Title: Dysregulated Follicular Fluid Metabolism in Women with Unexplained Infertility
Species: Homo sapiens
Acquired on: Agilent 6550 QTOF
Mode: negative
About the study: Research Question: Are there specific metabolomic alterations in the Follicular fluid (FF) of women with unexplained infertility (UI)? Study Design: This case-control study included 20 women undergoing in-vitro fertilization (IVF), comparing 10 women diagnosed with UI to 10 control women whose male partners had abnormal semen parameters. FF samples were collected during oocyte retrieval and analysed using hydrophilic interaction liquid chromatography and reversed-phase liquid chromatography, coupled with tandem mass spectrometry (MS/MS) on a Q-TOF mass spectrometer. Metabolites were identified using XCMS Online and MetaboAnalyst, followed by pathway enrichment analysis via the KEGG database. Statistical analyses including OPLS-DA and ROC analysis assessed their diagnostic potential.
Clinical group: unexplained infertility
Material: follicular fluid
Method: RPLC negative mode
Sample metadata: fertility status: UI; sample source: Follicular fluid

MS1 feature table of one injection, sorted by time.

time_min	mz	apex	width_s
18.79	154.9488	1.5e3	28
18.79	158.9166	1.0e3	48
18.79	146.9831	4.9e2	15
18.79	103.9168	4.5e2	34
18.81	270.7931	5.2e2	13
18.81	150.9773	4.4e2	19
18.82	278.9371	7.0e2	11
18.82	228.8428	5.3e2	13
18.82	284.9887	4.0e2	10
18.82	252.9864	3.9e2	9
18.82	271.9020	3.4e2	12
18.82	388.8740	3.2e2	11
18.82	108.9854	3.0e2	9
18.84	246.9202	8.7e2	37
18.84	217.8450	8.4e2	114
18.84	179.8376	7.5e2	21
18.84	230.9818	6.8e2	11
18.84	279.2276	5.0e2	41
18.84	288.8658	3.6e2	8
18.84	256.2290	3.3e2	11
18.84	128.9931	3.2e2	24
18.86	268.7937	1.0e3	101
18.86	236.9263	7.5e2	11
18.86	157.9023	5.1e2	12
18.86	208.8391	4.6e2	16
18.86	157.9519	3.7e2	10
18.87	142.9133	4.7e2	22
18.87	214.9931	4.7e2	16
18.91	232.9304	8.9e2	12
18.91	260.9264	7.1e2	13
18.91	190.9898	3.9e2	13
18.91	212.9917	3.5e2	13
18.91	317.8251	3.3e2	8
18.91	110.9214	3.2e2	8
18.92	176.9127	1.1e3	46
18.92	266.7928	8.4e2	30
18.92	170.8769	7.8e2	12
18.92	154.9889	6.0e2	10
18.92	159.8543	5.6e2	22
18.92	180.8542	5.6e2	16
18.92	150.9435	4.0e2	9
18.92	248.9903	4.0e2	15
18.92	316.9996	3.1e2	26
18.94	110.9049	1.1e3	24
18.94	254.7644	8.4e2	57
18.94	300.9845	3.9e2	12
18.94	114.9295	3.7e2	9
18.97	254.9328	1.8e3	185
18.97	346.8835	1.3e3	119
18.97	148.9453	5.5e2	48
18.97	186.9935	4.6e2	34
18.99	159.8409	1.0e3	22
18.99	256.7618	1.0e3	67
18.99	178.9719	9.8e2	15
18.99	186.8689	7.0e2	12
18.99	216.9846	5.4e2	41
18.99	200.9553	5.2e2	23
18.99	196.9224	4.7e2	15
18.99	214.9188	4.6e2	15
19.01	202.8218	6.4e2	33
19.01	306.9320	5.9e2	32
19.01	178.9881	4.6e2	7
19.01	166.9901	3.7e2	15
19.01	276.8794	3.2e2	8
19.01	150.9777	3.1e2	10
19.01	108.9856	2.5e2	8
19.02	120.9336	7.3e2	59
19.02	258.8130	7.0e2	39
19.02	176.9574	5.1e2	11
19.02	286.8740	4.2e2	9
19.04	160.9118	1.1e3	30
19.04	222.8392	7.3e2	28
19.04	170.9834	6.6e2	9
19.04	144.9396	5.7e2	8
19.04	214.8509	4.5e2	19
19.06	155.9061	6.5e2	59
19.06	202.9138	4.7e2	26
19.06	181.8341	4.6e2	14
19.09	176.8318	7.3e2	83
19.09	112.9026	7.0e2	108
19.09	235.9265	4.8e2	35
19.09	265.8413	4.7e2	18
19.09	142.9123	4.5e2	11
19.09	190.8876	4.3e2	6
19.09	206.8639	4.3e2	11
19.09	212.9617	3.7e2	13
19.11	232.9225	9.5e2	11
19.11	246.9210	8.7e2	50
19.11	218.9222	8.2e2	9
19.11	270.7919	6.8e2	14
19.11	250.8957	6.5e2	37
19.11	204.8178	5.8e2	14
19.11	130.9643	4.1e2	19
19.11	288.8712	4.1e2	19
19.11	334.9929	3.0e2	14
19.13	222.9187	8.9e2	28
19.13	202.7981	5.7e2	69
19.13	209.8285	5.6e2	24
19.13	146.9833	5.0e2	22
19.13	135.8923	3.9e2	41
19.13	112.9182	3.6e2	21
19.13	238.8878	3.4e2	15
19.14	178.9749	6.7e2	13
19.14	212.8508	5.3e2	14
19.14	258.9964	4.9e2	12
19.14	132.9876	3.4e2	16
19.14	178.8359	3.0e2	10
19.18	264.7766	9.4e2	82
19.18	210.9428	9.1e2	16
19.18	230.9808	7.0e2	12
19.18	348.8803	6.1e2	28
19.18	220.9771	5.1e2	11
19.18	320.7342	4.2e2	11
19.18	154.9849	4.1e2	9
19.19	236.9243	6.3e2	10
19.19	272.8056	3.1e2	14
19.21	141.8648	8.0e2	15
19.21	178.9512	7.9e2	15
19.21	270.9768	3.4e2	11
19.23	228.9551	7.1e2	31
19.23	296.8995	5.8e2	8
19.23	261.8056	4.3e2	9
19.24	180.9848	9.8e2	44
19.24	159.8407	7.1e2	8
19.24	279.8515	6.0e2	27
19.24	214.9208	5.8e2	32
19.24	306.9298	5.1e2	20
19.24	136.8589	4.5e2	18
19.24	232.9780	3.5e2	9
19.30	141.8867	1.8e3	10
19.30	256.7633	8.6e2	11
19.30	256.8170	7.4e2	85
19.30	192.8806	6.4e2	20
19.30	254.9834	5.6e2	12
19.30	168.9856	4.8e2	17
19.31	170.9830	6.8e2	26
19.31	194.9863	5.6e2	14
19.31	261.8091	4.1e2	11
19.31	224.9889	2.9e2	13
19.33	242.9811	8.4e2	4
19.33	296.9021	8.0e2	76
19.33	178.9539	6.4e2	5
19.33	145.8792	4.1e2	19
19.35	143.8830	1.8e3	173
19.35	159.8449	6.8e2	7
19.35	210.8378	3.9e2	33
19.35	196.9378	3.7e2	9
19.35	128.9929	3.7e2	21
19.36	320.7356	3.9e2	36
19.36	308.9927	3.8e2	13
19.38	252.9373	1.2e3	49
19.38	212.8861	5.3e2	9
19.38	173.8379	3.9e2	10
19.38	191.8102	3.1e2	9
19.40	141.8855	1.7e3	54
19.40	178.9731	8.0e2	17
19.40	157.9032	5.4e2	19
19.40	298.9002	5.3e2	5
19.40	278.9374	5.0e2	9
19.40	246.9945	4.7e2	14
19.41	266.7956	7.9e2	32
19.41	204.9537	6.7e2	11
19.41	260.9273	5.1e2	9
19.41	209.8288	4.0e2	17
19.41	137.0211	3.8e2	23
19.43	312.9027	5.2e2	5
19.45	152.8776	8.0e2	20
19.45	144.9422	7.7e2	71
19.46	212.8895	7.5e2	23
19.46	276.9871	5.1e2	11
19.46	208.8404	4.3e2	18
19.46	271.9028	3.9e2	7
19.46	196.9220	3.9e2	21
19.46	315.8281	3.6e2	12
19.50	230.9821	6.2e2	12
19.50	228.9529	4.1e2	7
19.50	148.9432	3.6e2	11
19.51	130.9883	7.8e2	51
19.51	254.7630	6.2e2	8
19.51	286.8731	4.2e2	24
19.51	181.8337	4.0e2	12
19.53	171.0151	5.6e2	79
19.55	150.8541	9.8e2	12
19.55	154.9876	7.3e2	11
19.55	236.9219	6.7e2	11
19.55	256.9464	5.2e2	15
19.55	254.9805	4.7e2	8
19.55	372.9235	4.3e2	9
19.55	103.9166	3.6e2	12
19.58	223.8347	1.8e3	110
19.58	242.9808	7.7e2	22
19.58	332.9128	6.8e2	14
19.58	218.9833	6.6e2	24
19.58	168.8278	6.4e2	10
19.58	178.8539	4.2e2	16
19.60	346.8820	8.9e2	11
19.60	258.7558	6.2e2	10
19.60	130.9209	5.1e2	37
19.60	142.9106	3.7e2	10
19.62	220.9762	5.0e2	12
